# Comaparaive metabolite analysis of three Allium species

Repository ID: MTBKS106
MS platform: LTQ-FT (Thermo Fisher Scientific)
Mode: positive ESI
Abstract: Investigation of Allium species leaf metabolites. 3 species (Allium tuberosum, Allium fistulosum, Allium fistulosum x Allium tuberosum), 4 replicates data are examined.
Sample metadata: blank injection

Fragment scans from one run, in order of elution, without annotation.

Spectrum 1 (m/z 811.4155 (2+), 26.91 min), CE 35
mz,RA
665.820,0.07
666.496,0.06
680.064,0.44
681.022,0.09
722.676,0.12
723.550,0.04
727.728,0.05
736.557,1.00
737.424,0.16
788.163,0.15
793.222,0.08
794.030,0.05
801.646,0.05
1065.504,0.07
1164.553,0.16
1165.543,0.10
1221.523,0.05
1222.555,0.04

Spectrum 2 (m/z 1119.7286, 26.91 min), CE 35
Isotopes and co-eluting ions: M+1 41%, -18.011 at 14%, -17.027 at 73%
mz,RA
326.265,1.00
1075.653,0.27

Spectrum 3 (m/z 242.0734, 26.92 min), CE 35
mz,RA
94.064,0.17
116.112,0.19
119.993,0.16
121.161,0.32
167.924,0.28
186.103,0.14
199.033,0.18
201.054,0.69
203.914,0.22
205.057,0.22
210.050,0.16
213.812,0.17
218.913,0.19
223.056,0.47
224.049,0.84
224.874,0.18
229.261,0.17
233.182,1.00

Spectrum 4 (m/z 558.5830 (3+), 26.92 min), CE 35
mz,RA
456.393,0.11
461.874,0.13
462.514,0.79
465.699,0.14
471.740,1.00
489.010,0.04
497.026,0.05
498.021,0.04
503.609,0.12
509.134,0.08
544.019,0.08
546.197,0.04
546.828,0.19
547.533,0.09
583.454,0.05
680.373,0.04
698.184,0.04
707.073,0.09

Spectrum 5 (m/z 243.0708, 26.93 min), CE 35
mz,RA
73.997,0.05
102.130,0.05
116.035,0.11
153.033,0.07
177.064,0.06
183.166,0.20
187.190,0.08
199.116,0.21
200.901,0.13
201.927,0.31
211.163,0.16
212.980,0.10
214.843,0.21
225.110,1.00
231.190,0.04
233.766,0.09
235.275,0.24
236.032,0.03

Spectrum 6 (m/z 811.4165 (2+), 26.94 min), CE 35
mz,RA
665.889,0.07
666.506,0.06
680.085,0.47
681.059,0.10
722.674,0.10
727.651,0.05
736.597,1.00
737.540,0.14
788.146,0.18
793.138,0.05
794.016,0.05
801.694,0.06
1065.483,0.07
1164.536,0.18
1165.536,0.10
1166.599,0.04
1221.575,0.06
1222.595,0.05

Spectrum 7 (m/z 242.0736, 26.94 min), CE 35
mz,RA
102.136,0.10
121.017,0.10
139.895,0.11
144.979,0.14
157.100,0.10
195.053,0.10
198.020,0.39
201.003,1.00
204.041,0.69
205.210,0.39
207.058,0.38
213.238,0.39
214.264,0.40
220.225,0.20
221.237,0.24
222.055,0.22
223.201,0.26
224.185,0.35

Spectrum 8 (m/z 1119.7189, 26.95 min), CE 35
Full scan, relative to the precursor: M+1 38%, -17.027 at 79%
mz,RA
878.612,0.26
880.691,0.65
913.571,1.00
1026.975,0.44
1101.454,0.69

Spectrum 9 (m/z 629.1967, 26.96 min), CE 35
mz,RA
267.187,0.20
355.156,0.21
355.983,0.23
371.132,0.43
371.978,0.66
404.778,0.24
499.595,0.55
531.519,0.29
533.410,0.29
543.388,0.20
549.068,1.00
567.754,0.50
573.349,1.00
574.222,0.35
579.485,0.52
583.049,0.44
593.583,0.29
610.311,0.22

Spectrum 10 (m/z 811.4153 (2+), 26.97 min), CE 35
mz,RA
665.812,0.07
666.540,0.10
680.075,0.42
680.977,0.06
722.723,0.13
727.803,0.06
736.575,1.00
737.517,0.21
788.164,0.18
789.027,0.04
793.133,0.07
794.059,0.06
801.786,0.07
1065.539,0.08
1164.542,0.17
1165.538,0.10
1166.506,0.04
1221.497,0.06

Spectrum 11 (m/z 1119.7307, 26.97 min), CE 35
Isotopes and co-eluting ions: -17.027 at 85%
mz,RA
625.286,0.49
829.525,1.00

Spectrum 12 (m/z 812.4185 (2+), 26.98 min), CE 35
mz,RA
666.175,0.08
666.975,0.10
679.807,0.07
680.722,0.49
681.535,0.14
723.592,0.14
736.795,0.39
737.469,1.00
738.490,0.07
788.867,0.20
789.607,0.07
794.230,0.11
802.744,0.10
1066.539,0.05
1067.576,0.05
1165.599,0.11
1166.605,0.16
1223.601,0.07

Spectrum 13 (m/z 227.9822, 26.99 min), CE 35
mz,RA
102.125,0.08
116.031,0.14
121.163,0.10
149.195,0.08
165.149,0.14
166.148,0.06
182.000,0.11
186.875,1.00
192.919,0.17
195.150,0.09
198.218,0.06
199.966,0.05
207.082,0.36
209.072,0.34
210.033,0.23
211.073,0.99
212.056,0.62
213.014,0.13

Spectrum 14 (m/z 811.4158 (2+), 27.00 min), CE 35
mz,RA
665.789,0.07
666.497,0.07
680.067,0.46
681.043,0.10
722.626,0.11
736.601,1.00
737.509,0.21
788.167,0.16
789.086,0.05
793.683,0.09
801.650,0.07
994.522,0.04
1065.519,0.06
1066.488,0.04
1164.554,0.17
1165.562,0.11
1221.635,0.06
1222.611,0.05

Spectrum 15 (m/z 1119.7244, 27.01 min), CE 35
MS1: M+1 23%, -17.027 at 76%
mz,RA
602.798,0.41
706.852,0.16
795.463,0.05
930.175,0.15
973.496,0.22
1098.668,1.00

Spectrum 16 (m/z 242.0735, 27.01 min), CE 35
mz,RA
82.920,0.12
142.968,0.08
145.033,0.11
155.910,0.09
156.867,0.06
160.183,0.13
166.128,0.12
168.092,0.49
200.108,0.36
201.109,1.00
204.022,0.34
206.058,0.14
213.116,0.35
214.927,0.17
223.207,0.22
224.051,0.10
226.255,0.08
230.120,0.22

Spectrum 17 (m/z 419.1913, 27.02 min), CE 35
mz,RA
240.947,0.06
255.115,0.07
288.268,0.18
350.420,0.05
368.108,0.10
373.229,0.09
373.888,0.28
378.098,0.14
382.267,0.40
389.278,0.05
391.689,0.07
396.110,0.65
397.684,0.20
402.916,0.06
403.736,0.22
404.910,0.05
407.809,1.00
410.830,0.19

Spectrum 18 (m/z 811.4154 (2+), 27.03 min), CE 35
mz,RA
666.032,0.19
679.827,0.43
680.502,0.46
722.677,0.22
736.279,0.91
737.034,1.00
738.019,0.07
788.162,0.38
789.053,0.07
793.329,0.13
794.061,0.08
801.680,0.11
994.383,0.06
1065.466,0.12
1164.464,0.27
1165.489,0.18
1221.489,0.12
1222.544,0.08

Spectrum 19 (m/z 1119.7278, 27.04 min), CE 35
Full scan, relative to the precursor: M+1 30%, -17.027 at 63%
mz,RA
537.065,0.06
1063.226,0.25
1068.427,0.94
1073.215,0.81
1083.685,1.00
1099.130,0.35
1103.093,0.54

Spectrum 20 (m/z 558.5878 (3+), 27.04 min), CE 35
mz,RA
456.608,0.13
461.836,0.09
462.474,0.75
465.903,0.10
471.697,1.00
496.966,0.03
498.026,0.04
503.433,0.22
509.467,0.11
537.596,0.05
543.975,0.03
546.839,0.26
583.439,0.04
680.408,0.02
692.790,0.03
698.540,0.02
706.608,0.04
707.275,0.05

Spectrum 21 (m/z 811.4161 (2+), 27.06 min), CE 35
mz,RA
666.064,0.12
679.785,0.25
680.555,0.30
722.429,0.07
723.098,0.06
727.670,0.05
736.583,1.00
737.509,0.17
788.087,0.15
793.246,0.07
794.034,0.05
802.030,0.06
1065.507,0.07
1066.526,0.05
1164.580,0.16
1165.565,0.11
1221.593,0.07
1222.561,0.05

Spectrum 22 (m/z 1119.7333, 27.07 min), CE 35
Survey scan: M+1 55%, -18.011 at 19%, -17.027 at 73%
mz,RA
391.206,0.58
745.213,1.00

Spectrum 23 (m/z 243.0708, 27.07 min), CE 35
mz,RA
132.936,0.10
147.158,0.11
153.075,0.11
163.982,0.24
170.983,0.19
181.042,0.29
187.128,0.35
198.065,0.10
199.034,0.31
199.915,0.54
200.984,0.75
202.215,1.00
207.165,0.35
212.945,0.13
215.084,0.38
222.042,0.85
223.105,0.21
237.141,0.10

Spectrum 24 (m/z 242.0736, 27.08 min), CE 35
mz,RA
146.020,0.17
152.093,0.26
157.115,0.20
162.888,0.16
166.104,0.29
178.140,0.21
181.214,0.30
185.092,0.33
186.038,0.19
199.252,0.15
201.129,0.85
203.960,1.00
204.968,0.21
205.763,0.23
223.150,0.46
224.168,0.59
233.153,0.79
234.025,0.32

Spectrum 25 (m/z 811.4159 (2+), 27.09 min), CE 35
mz,RA
665.799,0.07
666.490,0.07
679.901,0.28
680.591,0.29
722.388,0.07
723.069,0.07
727.810,0.04
736.623,1.00
737.534,0.15
788.158,0.16
789.066,0.06
793.190,0.07
794.071,0.04
801.708,0.05
1065.496,0.07
1164.568,0.15
1165.546,0.10
1221.551,0.06

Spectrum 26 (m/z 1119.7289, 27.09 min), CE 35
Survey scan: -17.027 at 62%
mz,RA
988.362,1.00
1066.381,0.50

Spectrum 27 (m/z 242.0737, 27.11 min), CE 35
mz,RA
156.941,0.10
167.143,0.14
168.085,0.06
173.061,0.06
184.124,0.18
185.150,0.07
186.230,0.06
197.960,0.14
198.854,0.15
200.987,1.00
203.876,0.57
206.108,0.13
208.263,0.08
214.012,0.09
220.269,0.14
221.280,0.50
226.127,0.07
233.146,0.62

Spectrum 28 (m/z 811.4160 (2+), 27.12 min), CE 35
mz,RA
666.073,0.11
679.839,0.32
680.544,0.30
722.401,0.07
723.089,0.07
728.123,0.05
736.568,1.00
737.591,0.21
787.841,0.12
788.590,0.11
793.153,0.06
794.131,0.05
801.715,0.06
1065.477,0.08
1164.587,0.18
1165.557,0.09
1221.599,0.06
1222.532,0.05

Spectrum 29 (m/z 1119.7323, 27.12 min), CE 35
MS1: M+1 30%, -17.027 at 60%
mz,RA
787.258,0.37
796.164,0.66
956.691,0.44
998.941,1.00
1101.101,0.44

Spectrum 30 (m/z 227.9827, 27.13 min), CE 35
mz,RA
88.103,0.03
102.077,0.07
144.006,0.04
145.063,0.03
165.072,0.05
166.178,0.03
174.193,0.02
175.152,0.03
182.071,0.03
185.075,0.03
186.990,1.00
207.045,0.11
207.871,0.04
209.101,0.13
210.119,0.20
211.088,0.19
212.162,0.39
216.151,0.05

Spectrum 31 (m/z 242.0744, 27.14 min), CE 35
mz,RA
88.121,0.10
109.119,0.10
115.992,0.06
130.109,0.08
140.153,0.05
169.009,0.10
176.187,0.05
177.138,0.07
196.184,0.06
199.065,0.13
200.882,1.00
203.963,0.31
205.212,0.06
206.121,0.10
212.139,0.06
214.102,0.09
224.131,0.47
228.999,0.08

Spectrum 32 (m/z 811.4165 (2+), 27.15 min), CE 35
mz,RA
666.043,0.14
679.768,0.26
680.558,0.36
722.442,0.11
723.132,0.08
736.581,1.00
737.474,0.24
787.869,0.08
788.522,0.16
792.835,0.05
793.572,0.08
801.761,0.07
994.513,0.05
1065.475,0.07
1066.529,0.05
1164.522,0.18
1165.556,0.11
1221.495,0.07

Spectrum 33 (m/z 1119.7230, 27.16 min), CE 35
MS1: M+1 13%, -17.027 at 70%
mz,RA
871.553,0.37
910.371,0.17
1060.096,0.26
1073.457,1.00

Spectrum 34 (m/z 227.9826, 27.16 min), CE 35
mz,RA
102.129,0.06
128.165,0.05
133.048,0.05
137.018,0.03
156.122,0.03
165.079,0.05
172.175,0.03
182.129,0.05
186.963,1.00
200.120,0.07
207.149,0.08
210.179,0.19
211.067,0.39
211.998,0.34
214.190,0.04
215.843,0.04
219.104,0.07
219.992,0.03

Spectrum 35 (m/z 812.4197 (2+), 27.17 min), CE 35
mz,RA
667.005,0.12
679.964,0.08
680.734,0.46
681.510,0.12
723.312,0.13
728.626,0.07
736.743,0.31
737.519,1.00
738.508,0.07
789.025,0.23
794.500,0.07
802.707,0.08
1066.472,0.05
1067.469,0.06
1164.723,0.07
1165.618,0.10
1166.589,0.14
1223.631,0.07

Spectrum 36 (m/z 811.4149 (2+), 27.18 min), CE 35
mz,RA
666.068,0.13
679.863,0.27
680.522,0.27
722.383,0.06
723.142,0.08
727.646,0.04
736.591,1.00
737.491,0.19
788.144,0.20
793.180,0.09
793.882,0.05
801.759,0.05
1065.528,0.08
1066.627,0.05
1164.579,0.17
1165.583,0.09
1166.467,0.04
1221.610,0.07

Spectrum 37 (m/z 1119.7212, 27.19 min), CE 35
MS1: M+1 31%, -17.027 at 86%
mz,RA
373.059,0.16
717.553,0.57
867.477,0.23
912.055,0.32
930.280,0.12
1008.454,0.62
1055.579,0.72
1101.405,0.22
1104.764,1.00

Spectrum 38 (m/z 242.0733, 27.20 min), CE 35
mz,RA
96.953,0.11
114.870,0.14
121.081,0.11
130.176,0.12
166.059,0.09
168.188,0.13
176.029,0.10
185.211,0.15
198.169,0.32
200.995,1.00
204.127,0.11
206.209,0.38
208.122,0.10
214.152,0.17
218.943,0.12
222.929,0.10
224.083,0.66
227.193,0.25

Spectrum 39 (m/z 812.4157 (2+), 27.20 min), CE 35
mz,RA
666.216,0.07
667.163,0.14
680.203,0.28
680.834,0.47
681.488,0.17
723.563,0.15
736.877,0.71
737.585,1.00
788.887,0.24
789.532,0.09
794.141,0.12
802.733,0.14
1066.458,0.07
1067.458,0.07
1164.673,0.07
1165.566,0.14
1166.538,0.21
1223.548,0.07

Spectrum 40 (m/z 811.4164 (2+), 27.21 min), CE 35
mz,RA
665.798,0.06
666.486,0.07
680.109,0.46
681.003,0.11
722.609,0.12
723.560,0.03
736.571,1.00
737.495,0.16
787.970,0.14
788.775,0.09
793.573,0.08
801.756,0.06
994.570,0.03
1065.522,0.07
1164.548,0.16
1165.595,0.10
1221.599,0.06
1222.610,0.05

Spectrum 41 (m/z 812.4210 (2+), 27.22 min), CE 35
mz,RA
666.242,0.06
667.086,0.12
680.624,0.64
681.540,0.15
723.396,0.13
736.892,0.60
737.579,1.00
738.444,0.06
788.841,0.29
789.553,0.10
794.104,0.14
802.699,0.12
1066.510,0.07
1067.489,0.06
1164.523,0.06
1165.545,0.12
1166.561,0.16
1223.634,0.09

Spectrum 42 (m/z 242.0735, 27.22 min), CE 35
mz,RA
74.082,0.09
134.136,0.13
145.103,0.07
157.072,0.34
163.194,0.53
168.081,0.06
170.183,0.19
195.086,0.13
200.957,0.23
204.094,0.45
204.943,0.07
205.921,0.08
214.274,0.10
218.915,0.52
224.165,1.00
225.146,0.37
226.066,0.10
226.911,0.13

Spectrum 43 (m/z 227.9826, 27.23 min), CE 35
mz,RA
88.036,0.03
102.101,0.04
107.039,0.02
165.067,0.03
166.020,0.03
171.151,0.02
175.118,0.03
184.026,0.03
185.208,0.05
187.026,1.00
190.207,0.02
199.096,0.06
207.127,0.09
209.183,0.16
210.117,0.10
211.091,0.46
212.113,0.31
213.100,0.03

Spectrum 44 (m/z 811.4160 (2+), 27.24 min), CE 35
mz,RA
665.833,0.09
666.437,0.10
679.788,0.24
680.695,0.40
722.728,0.18
736.604,1.00
737.509,0.19
788.097,0.24
793.169,0.08
793.915,0.05
801.829,0.08
994.430,0.04
1065.475,0.06
1066.564,0.04
1164.551,0.14
1165.600,0.08
1221.617,0.06
1222.580,0.04

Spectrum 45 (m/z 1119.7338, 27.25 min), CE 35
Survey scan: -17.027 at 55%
mz,RA
796.551,0.73
816.511,0.83
852.620,0.23
896.788,0.29
1103.190,1.00

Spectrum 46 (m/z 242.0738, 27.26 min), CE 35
mz,RA
137.078,0.14
157.182,0.21
168.085,0.19
169.012,0.36
182.051,0.22
185.214,0.18
198.207,0.29
199.182,0.48
200.080,0.31
200.946,1.00
203.896,0.26
207.157,0.14
212.115,0.34
213.875,0.63
221.228,0.58
224.136,1.00
225.022,0.41
231.155,0.42

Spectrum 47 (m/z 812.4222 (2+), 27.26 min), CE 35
mz,RA
666.070,0.05
667.099,0.15
680.593,0.47
681.496,0.25
723.608,0.12
737.216,1.00
737.999,0.45
789.135,0.27
790.040,0.05
794.408,0.10
802.706,0.07
1067.554,0.05
1164.651,0.07
1165.527,0.10
1166.621,0.14
1167.598,0.06
1222.585,0.05
1223.643,0.06

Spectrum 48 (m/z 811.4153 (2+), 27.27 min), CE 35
mz,RA
665.851,0.08
666.514,0.07
680.111,0.43
681.017,0.11
722.348,0.07
723.166,0.09
736.561,1.00
737.479,0.23
787.823,0.13
788.599,0.10
793.115,0.09
794.000,0.06
802.077,0.05
1065.411,0.07
1066.542,0.05
1164.525,0.18
1165.481,0.11
1221.535,0.08

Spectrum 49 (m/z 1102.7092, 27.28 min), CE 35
mz,RA
339.219,0.06
485.271,0.17
486.220,0.17
504.160,0.04
505.323,0.05
607.478,0.04
608.424,0.11
646.770,0.05
647.423,0.17
648.293,0.17
665.268,0.59
666.345,1.00
892.320,0.07
893.488,0.07
971.730,0.04
989.465,0.07
1044.594,0.27
1084.537,0.45

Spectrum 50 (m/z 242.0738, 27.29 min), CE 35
mz,RA
144.904,0.09
157.087,0.30
159.989,0.07
168.130,0.11
171.149,0.18
181.064,0.11
194.956,0.09
195.863,0.09
200.875,1.00
204.078,0.19
209.912,0.09
214.085,0.21
218.981,0.20
221.998,0.17
223.120,0.14
224.236,0.60
228.261,0.10
232.270,0.21

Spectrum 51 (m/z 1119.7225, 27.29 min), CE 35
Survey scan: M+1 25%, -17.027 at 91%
mz,RA
683.479,0.48
999.939,1.00
1003.704,0.20
1019.562,0.88
1020.809,0.20
1059.252,0.44

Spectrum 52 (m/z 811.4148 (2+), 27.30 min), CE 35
mz,RA
666.117,0.19
679.851,0.41
680.620,0.46
722.654,0.16
723.475,0.06
727.997,0.08
736.382,1.00
737.032,0.83
788.122,0.28
789.043,0.08
793.223,0.10
794.151,0.10
801.807,0.07
1065.538,0.12
1066.521,0.06
1164.578,0.28
1165.621,0.15
1221.565,0.08

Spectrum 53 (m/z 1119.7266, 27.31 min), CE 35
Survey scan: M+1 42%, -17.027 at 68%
mz,RA
971.111,0.33
1048.006,0.74
1078.859,0.79
1101.076,0.96
1102.175,1.00

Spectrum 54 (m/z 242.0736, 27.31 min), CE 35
mz,RA
79.034,0.08
106.917,0.10
129.931,0.13
168.828,0.07
169.969,0.07
180.841,0.07
183.079,0.11
196.145,0.11
201.059,0.61
204.130,0.32
206.128,0.29
209.985,0.11
212.039,0.14
214.079,0.11
218.891,0.28
223.174,0.43
224.233,1.00
232.904,0.17

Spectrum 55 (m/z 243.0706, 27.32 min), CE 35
mz,RA
124.092,0.06
149.131,0.10
151.196,0.14
158.174,0.19
177.108,0.30
183.188,0.04
188.243,0.09
197.183,0.36
202.184,0.24
205.134,0.09
215.185,0.22
220.914,0.04
221.908,0.21
224.037,0.09
225.168,1.00
230.800,0.17
233.942,0.12
234.890,0.08

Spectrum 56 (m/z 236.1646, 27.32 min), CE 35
mz,RA
86.095,0.75
87.057,0.42
151.098,0.08
166.079,1.00
221.252,0.03

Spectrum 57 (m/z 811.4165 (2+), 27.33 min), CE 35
mz,RA
666.141,0.13
679.815,0.28
680.519,0.32
722.668,0.15
736.624,1.00
737.505,0.25
787.853,0.09
788.516,0.17
793.217,0.07
794.154,0.05
801.535,0.04
802.146,0.04
1065.557,0.09
1066.544,0.05
1164.491,0.19
1165.557,0.12
1221.624,0.08
1222.572,0.05

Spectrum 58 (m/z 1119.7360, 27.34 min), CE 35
mz,RA
510.879,0.92
822.910,1.00
877.513,0.13
1101.190,0.89

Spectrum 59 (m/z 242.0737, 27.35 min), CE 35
mz,RA
153.984,0.10
168.059,0.11
171.093,0.18
176.979,0.13
178.051,0.12
182.205,0.18
185.165,0.26
196.138,0.22
197.223,0.42
200.915,1.00
204.012,0.22
206.132,0.40
207.121,0.22
210.078,0.31
212.202,0.35
223.096,0.12
224.232,0.95
233.185,0.25

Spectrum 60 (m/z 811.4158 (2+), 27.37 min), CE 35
mz,RA
665.801,0.08
666.546,0.06
680.110,0.51
680.987,0.12
722.699,0.12
728.022,0.04
736.640,1.00
737.584,0.16
788.107,0.19
789.208,0.04
793.250,0.08
794.087,0.04
801.781,0.07
1065.493,0.07
1066.487,0.05
1164.591,0.16
1165.549,0.08
1221.619,0.07

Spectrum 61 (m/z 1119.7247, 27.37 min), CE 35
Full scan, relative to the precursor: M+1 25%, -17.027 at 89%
mz,RA
496.783,0.17
751.242,0.49
871.004,0.05
972.952,0.18
1013.475,0.31
1053.515,0.18
1075.262,0.14
1098.729,1.00

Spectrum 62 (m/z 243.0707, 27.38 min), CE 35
mz,RA
147.140,0.29
173.046,0.86
183.051,0.79
187.149,0.20
199.206,0.43
201.772,0.76
206.918,0.15
213.023,0.57
214.094,0.36
220.108,0.35
220.895,0.17
225.148,1.00
226.127,0.14
228.877,0.18
232.026,0.29
235.016,0.46
235.880,0.32
238.819,0.16

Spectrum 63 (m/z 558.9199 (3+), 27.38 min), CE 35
mz,RA
456.359,0.09
457.148,0.03
462.412,0.75
465.786,0.11
471.734,1.00
497.479,0.03
498.273,0.02
503.069,0.07
503.802,0.11
509.206,0.06
509.818,0.04
537.439,0.05
543.689,0.05
546.417,0.10
547.223,0.17
583.402,0.03
706.847,0.03
707.557,0.03

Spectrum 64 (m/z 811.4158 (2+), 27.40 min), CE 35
mz,RA
666.031,0.14
680.076,0.49
680.966,0.08
722.662,0.13
727.693,0.04
736.627,1.00
737.531,0.15
787.785,0.09
788.651,0.10
793.572,0.07
801.711,0.05
994.511,0.03
1065.472,0.08
1066.504,0.04
1164.594,0.18
1165.583,0.09
1221.557,0.07
1222.583,0.05

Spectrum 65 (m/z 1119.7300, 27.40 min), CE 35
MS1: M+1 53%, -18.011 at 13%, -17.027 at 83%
mz,RA
848.478,1.00
974.184,0.18
1093.094,0.77
1101.556,0.28
1103.883,0.86
1111.221,0.73

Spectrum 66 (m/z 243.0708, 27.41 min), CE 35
mz,RA
116.154,0.15
135.073,0.23
152.875,0.17
168.855,0.12
174.070,0.13
199.001,0.29
201.945,0.69
203.125,0.17
211.230,0.14
215.144,0.35
220.151,0.25
222.195,0.45
224.242,0.26
225.196,1.00
226.023,0.26
234.239,0.12
235.203,0.24
236.096,0.21

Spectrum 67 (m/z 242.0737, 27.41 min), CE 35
mz,RA
116.096,0.13
168.053,0.14
171.008,0.26
186.145,0.16
196.223,0.20
198.076,0.31
199.071,0.23
200.196,0.79
201.125,1.00
203.928,0.59
206.251,0.45
214.269,0.50
221.746,0.20
223.009,0.15
224.205,0.52
230.088,0.50
233.098,0.16
234.895,0.32

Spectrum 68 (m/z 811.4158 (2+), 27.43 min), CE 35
mz,RA
665.780,0.09
666.527,0.08
680.094,0.41
681.080,0.07
722.571,0.10
727.687,0.04
736.606,1.00
737.491,0.20
788.164,0.20
789.132,0.04
793.248,0.08
994.440,0.04
1065.479,0.07
1066.498,0.03
1164.525,0.14
1165.551,0.07
1221.607,0.07
1222.620,0.04

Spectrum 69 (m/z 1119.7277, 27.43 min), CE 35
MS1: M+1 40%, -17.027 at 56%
mz,RA
711.994,0.54
1087.312,1.00
1089.884,0.66
1092.805,0.41

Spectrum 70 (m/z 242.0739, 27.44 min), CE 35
mz,RA
94.991,0.14
102.072,0.13
115.993,0.08
134.957,0.09
157.149,0.24
170.140,0.07
182.200,0.25
197.018,0.21
201.055,1.00
204.042,0.37
206.052,0.33
211.248,0.05
212.061,0.07
219.067,0.07
221.123,0.15
224.188,0.79
224.988,0.05
233.267,0.16

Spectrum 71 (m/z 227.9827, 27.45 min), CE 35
mz,RA
116.066,0.05
127.136,0.04
133.171,0.04
136.154,0.04
156.110,0.03
165.120,0.08
177.144,0.04
182.060,0.03
183.884,0.03
186.897,1.00
192.989,0.06
197.862,0.04
207.003,0.21
209.086,0.32
211.117,0.68
212.143,0.37
213.139,0.14
215.178,0.04

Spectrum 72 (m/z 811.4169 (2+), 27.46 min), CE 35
mz,RA
666.070,0.15
679.814,0.31
680.524,0.28
722.335,0.05
723.182,0.07
736.568,1.00
737.474,0.21
787.842,0.11
788.557,0.12
793.172,0.08
793.996,0.05
801.867,0.08
994.435,0.05
1065.509,0.08
1164.508,0.17
1165.597,0.12
1221.536,0.08
1222.602,0.05

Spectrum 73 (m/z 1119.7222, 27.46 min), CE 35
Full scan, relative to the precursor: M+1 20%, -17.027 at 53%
mz,RA
481.790,0.15
791.083,0.38
971.761,0.35
1057.741,0.48
1097.890,1.00
1101.266,0.19

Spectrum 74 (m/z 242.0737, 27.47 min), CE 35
mz,RA
95.063,0.06
116.117,0.09
120.097,0.06
131.045,0.04
140.094,0.04
144.040,0.05
185.011,0.12
197.954,0.05
200.899,1.00
203.981,0.13
205.202,0.06
206.108,0.04
210.260,0.04
214.118,0.10
220.872,0.08
224.067,0.35
228.125,0.08
230.237,0.09
